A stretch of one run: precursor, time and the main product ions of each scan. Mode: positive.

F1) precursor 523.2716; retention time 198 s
          m/z intensity (%)
     195.0412            16
     217.0181            35
     239.0005            73
     239.0244             7
     329.2402            17
     427.0185             5
     482.2188           100
     523.2723            61

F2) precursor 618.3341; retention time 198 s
          m/z intensity (%)
     232.9862             2
     323.1442             2
     498.1743             3
     517.2493             9
     557.1613            11
     558.1703             5
     559.1671            32
     616.1793             7
     616.2108             2
     618.3304           100

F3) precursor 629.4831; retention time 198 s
          m/z intensity (%)
     481.2805             3
     509.2040             3
     563.2424             5
     629.4818           100

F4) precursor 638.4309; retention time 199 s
          m/z intensity (%)
      59.0653            25
     337.0225             8
     431.2000             5
     518.2810            26
     526.1755             4
     578.1673             2
     582.2556            37
     582.2820            21
     597.2142             6
     638.4223           100

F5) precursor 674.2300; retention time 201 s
          m/z intensity (%)
     441.9870             4
     557.1663             6
     614.1818            45
     616.1781           100
     674.2269            25

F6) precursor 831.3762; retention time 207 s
          m/z intensity (%)
     195.0359            23
     442.9938             3
     581.2842             2
     618.0154             3
     619.0099            15
     636.1548             2
     637.1683             8
     637.3412            20
     813.0388             6
     831.3721           100

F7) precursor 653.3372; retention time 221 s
          m/z intensity (%)
     181.0269             4
     329.0955             6
     369.1859            27
     385.1651             4
     409.0667            11
     447.1669            10
     485.0937             7
     541.1602            40
     597.2219           100
     615.1732             4

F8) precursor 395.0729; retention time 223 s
          m/z intensity (%)
      98.9404             6
     140.9949             5
     195.0357            12
     201.0440           100
     232.9831            10
     293.0082            13
     294.0086            22
     334.9845            14
     335.0360             6
     395.0715            53

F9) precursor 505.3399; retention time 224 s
          m/z intensity (%)
      59.0643            18
      59.0790             8
     116.9661             5
     195.0348            41
     445.1945            23
     445.2347             6
     505.3355           100

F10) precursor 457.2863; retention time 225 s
          m/z intensity (%)
     195.0323             6
     289.0998            16
     314.9832            12
     314.9987             5
     337.2456            11
     345.1631            25
     396.9815            16
     401.2250           100
     439.3708             6
     457.2845            76

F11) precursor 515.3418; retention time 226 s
          m/z intensity (%)
      59.0614            23
      59.0700            10
     237.0802            24
     454.9796            29
     515.3356           100

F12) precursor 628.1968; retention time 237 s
          m/z intensity (%)
     223.0645            25
     267.0017            22
     281.0519            23
     297.0825             8
     341.0205            19
     355.0719            84
     371.1033           100
     429.0939            16
     445.1200            27
     628.1985            53

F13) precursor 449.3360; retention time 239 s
          m/z intensity (%)
      59.0637            89
     116.9669            68
     195.0343            68
     255.0043            77
     328.9980            24
     346.9270            47
     388.9733            48
     431.0219            54
     431.3543            25
     449.3400           100

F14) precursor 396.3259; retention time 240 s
          m/z intensity (%)
      71.0882             3
     101.0606             6
     149.0231            44
     249.0707             5
     261.1495            19
     295.2064             5
     378.3494             3
     379.2160            16
     379.3213             6
     396.3268           100

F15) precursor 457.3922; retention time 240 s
          m/z intensity (%)
     127.0753             7
     134.1109             8
     316.3168            26
     333.3236            10
     334.3184            45
     352.3330            63
     378.3471            10
     396.3551            11
     396.9900             7
     440.3493           100

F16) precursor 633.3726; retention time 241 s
          m/z intensity (%)
     195.0364            81
     498.1497            77
     555.1505            31
     556.1571            18
     560.1516            29
     571.1830           100
     573.1627            15
     615.1735            26
     616.1798            80
     633.3744            31

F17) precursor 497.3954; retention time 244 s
          m/z intensity (%)
      59.0625            53
     167.0612             9
     177.0565            18
     184.0732            76
     415.2700            27
     464.4136            29
     497.3885           100

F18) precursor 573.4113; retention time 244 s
          m/z intensity (%)
      59.0626            25
     116.9692            12
     195.0370            68
     379.2204             7
     453.2355             3
     500.1662             6
     555.4092             3
     573.4049           100

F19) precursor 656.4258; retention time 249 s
          m/z intensity (%)
     116.9710            22
     195.0360            89
     444.3864            31
     462.3951           100
     521.1479            14
     615.1865            22
     638.1558            41
     638.4633            15
     639.3184            18
     656.4204            73

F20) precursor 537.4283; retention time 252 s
          m/z intensity (%)
      59.0637            35
     195.0353            31
     239.0026             9
     282.0507            13
     417.1526            12
     477.1717            12
     477.3122            16
     479.3907            10
     504.1082            26
     537.4308           100

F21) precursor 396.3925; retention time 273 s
          m/z intensity (%)
      59.0634            34
      59.0748             7
      71.0860             9
     101.0617            14
     113.1344             7
     149.0228           100
     249.0743             9
     261.1508            13
     379.2097            41
     396.3938            14

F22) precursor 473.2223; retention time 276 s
          m/z intensity (%)
     147.0201            13
     147.1165             4
     165.0308             5
     229.0023             5
     305.0344             5
     361.0964            10
     417.1606           100
     473.2225            42

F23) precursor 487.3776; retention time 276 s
          m/z intensity (%)
     146.8742            17
     165.0898             5
     232.9829            12
     324.9043            22
     427.0138           100
     427.2681             7
     427.3477            15
     445.0373            17
     445.3682            30
     487.3745            65

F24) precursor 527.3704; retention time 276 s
          m/z intensity (%)
     116.9704             3
     466.9741             9
     527.3691           100

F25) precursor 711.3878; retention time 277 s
          m/z intensity (%)
      59.0628             5
     614.1245            13
     616.1589             9
     651.1356            58
     651.2791            18
     693.1634             5
     711.3895           100

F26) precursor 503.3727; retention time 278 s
          m/z intensity (%)
      59.0617            30
     116.9666            44
     137.0578            10
     187.0905            16
     195.0350           100
     253.0873            38
     323.2208             5
     425.3448             6
     443.3448            31
     453.4016            38

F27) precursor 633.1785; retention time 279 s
          m/z intensity (%)
     498.1497            27
     555.1528             7
     556.1600             7
     560.1537             8
     571.1808            40
     573.1563             3
     615.1712            12
     616.1803            14
     618.1616             6
     633.1819           100

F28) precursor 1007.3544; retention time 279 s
          m/z intensity (%)
     184.0728            37
     387.0640            11
     643.2857            22
     813.0410            73
     895.2389            88
     895.2663            26
     951.3123           100

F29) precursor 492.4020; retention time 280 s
          m/z intensity (%)
     270.2440            88
     492.4066           100

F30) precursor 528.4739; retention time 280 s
          m/z intensity (%)
      59.0622             4
     528.4704           100

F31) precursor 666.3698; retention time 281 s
          m/z intensity (%)
     433.1570             3
     509.1866            13
     565.2496             9
     621.3113           100
     666.3703           100

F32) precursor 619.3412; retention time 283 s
          m/z intensity (%)
     509.1910            26
     541.1518            54
     546.1699            20
     558.1583            14
     559.1674            82
     560.1363            14
     560.1706            95
     565.2643            27
     617.2404           100

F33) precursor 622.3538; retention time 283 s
          m/z intensity (%)
     223.0520            22
     279.1147            21
     280.1183            18
     335.1775            18
     336.1810            22
     453.1230            22
     454.1269            35
     509.1856            45
     510.1895           100
     566.2518            68

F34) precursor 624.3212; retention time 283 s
          m/z intensity (%)
     223.0520             5
     454.1242             5
     456.1318             5
     510.1899             7
     511.1914            16
     512.1945            18
     567.2540             7
     568.2571            16
     622.3147             6
     624.3201           100

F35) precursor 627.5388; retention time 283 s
          m/z intensity (%)
     216.1475             8
     224.0540            21
     279.1174            16
     280.1125             9
     303.1350            22
     359.2012            11
     510.1953            12
     511.1870            24
     567.2520           100
     627.5311            58

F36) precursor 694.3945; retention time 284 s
          m/z intensity (%)
     509.1816            12
     509.1984             5
     565.2460             9
     566.2574             7
     579.5386            32
     621.3120           100
     621.3651             8
     622.3037            10
     622.3263            10
     694.3970            37

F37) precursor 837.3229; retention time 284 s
          m/z intensity (%)
     217.0189            26
     643.2944           100
     837.3257            92

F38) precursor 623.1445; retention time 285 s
          m/z intensity (%)
     223.0540            28
     224.0561            20
     336.1799            18
     454.1260            32
     455.1299            25
     509.1865            26
     510.1895           100
     511.1930            98
     566.2535            62
     567.2533            89

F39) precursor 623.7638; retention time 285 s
          m/z intensity (%)
     223.0522            16
     224.0555            15
     272.2107            11
     280.1198            14
     454.1244            15
     455.1287            21
     510.1903            38
     511.1902           100
     566.2555            13
     567.2567            71

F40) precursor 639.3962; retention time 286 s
          m/z intensity (%)
     223.0520             5
     335.1783             5
     336.1819             6
     453.1240             6
     454.1273             9
     509.1867            14
     510.1904            32
     565.2497             6
     566.2529            30
     622.3154           100

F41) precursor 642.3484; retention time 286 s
          m/z intensity (%)
     223.0529            26
     224.0564            18
     280.1190            22
     453.1244            24
     454.1279            51
     509.1836            37
     510.1925            85
     566.2543            18
     622.3164            61
     625.3243           100

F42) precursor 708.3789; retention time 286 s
          m/z intensity (%)
      70.0751             1
      88.0769            10
     279.1244             2
     335.1736             1
     509.1844             3
     565.2595             2
     565.2763             1
     621.3135            19
     621.3513             2
     708.3806           100

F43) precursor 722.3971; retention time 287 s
          m/z intensity (%)
     102.0924             5
     102.1284             5
     279.1143             3
     453.1260             5
     509.1827             9
     565.2561             5
     621.3102           100
     720.2875             4
     722.3987            72

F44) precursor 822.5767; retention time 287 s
          m/z intensity (%)
     184.0734            85
     201.0417            35
     202.0514            13
     202.1120             4
     510.2008             6
     621.3176            38
     627.3168             4
     628.3237            47
     762.3228            16
     804.5478           100

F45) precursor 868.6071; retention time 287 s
          m/z intensity (%)
     184.0734            14
     638.3367             1
     644.2827             1
     730.4840             1
     832.5779             2
     850.6022            19
     868.6069           100

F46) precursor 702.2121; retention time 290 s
          m/z intensity (%)
     223.0636            15
     266.9995            21
     281.0540            14
     341.0204            22
     355.0714            55
     371.1038            64
     429.0903            32
     445.1200            35
     643.3013            11
     702.2170           100

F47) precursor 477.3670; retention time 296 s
          m/z intensity (%)
      59.0634            41
     116.9708             9
     195.0343            20
     223.0553            15
     335.1716             9
     417.1632            49
     417.3311            10
     427.3502             9
     445.3777            10
     477.3715           100

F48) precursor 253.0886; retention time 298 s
          m/z intensity (%)
      59.0635            44
     114.9526             3
     116.9685            77
     134.9779             6
     195.0366           100
     253.0903             6

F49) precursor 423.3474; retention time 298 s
          m/z intensity (%)
      71.0904            13
     177.0891            18
     181.0954            16
     195.0376            39
     214.9954            20
     265.1837            15
     373.3102            31
     391.3261            12
     405.3306            42
     423.3513           100

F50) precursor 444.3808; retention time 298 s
          m/z intensity (%)
     150.0917            21
     300.1416             5
     416.3933            55
     444.3826           100

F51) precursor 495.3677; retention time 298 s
          m/z intensity (%)
     125.0639            31
     153.0539            10
     207.1019            12
     217.0175            21
     259.0670            13
     319.2276            15
     374.9890            12
     391.0122            34
     413.2683            12
     419.3538           100

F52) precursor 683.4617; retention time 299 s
          m/z intensity (%)
      59.0640             9
     195.0365            14
     488.9463             4
     511.1886             7
     567.2463             9
     623.1879             2
     623.2144             5
     623.3157            61
     628.9941            14
     683.4650           100

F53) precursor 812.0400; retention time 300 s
          m/z intensity (%)
     441.9883            13
     515.9017             5
     575.9770             3
     616.1780             7
     617.1793            22
     618.0060           100
     618.1852            32
     812.0402            31

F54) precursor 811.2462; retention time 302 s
          m/z intensity (%)
     616.1794            22
     617.1823           100

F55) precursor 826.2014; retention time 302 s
          m/z intensity (%)
     614.1619             3
     616.1771             7
     617.1804            11
     631.1750             5
     632.1722           100
     826.2048            93

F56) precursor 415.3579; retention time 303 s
          m/z intensity (%)
     116.9710            22
     151.0767            65
     195.0317             9
     219.1382             5
     230.1473            10
     295.1899            23
     303.0912            56
     355.1148            26
     415.3579           100

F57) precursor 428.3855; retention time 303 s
          m/z intensity (%)
     157.0988             7
     165.0899             6
     174.0988             5
     175.1072             5
     204.1192             5
     206.1275             5
     217.1215             6
     288.2033             9
     410.3421            15
     428.3908           100

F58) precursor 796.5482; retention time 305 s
          m/z intensity (%)
     184.0730            17
     796.5510           100

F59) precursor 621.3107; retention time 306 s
          m/z intensity (%)
     271.2080             4
     279.1147             6
     335.1787             8
     397.0648             4
     427.0141            12
     453.1239            11
     509.1875            32
     565.2488            15
     603.0363            12
     621.3144           100

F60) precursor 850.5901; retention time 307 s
          m/z intensity (%)
     184.0729            27
     614.1798             4
     763.4611             4
     832.5870            94
     850.5963           100

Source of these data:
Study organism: Homo sapiens/Rattus norvegicus
Study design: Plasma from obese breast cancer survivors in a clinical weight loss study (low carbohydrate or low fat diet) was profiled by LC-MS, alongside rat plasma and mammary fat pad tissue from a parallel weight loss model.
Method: QTOF positive mode
Study: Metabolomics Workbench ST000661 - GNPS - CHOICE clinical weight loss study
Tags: Metabolomics Workbench, ST000661, MS analysis
MassIVE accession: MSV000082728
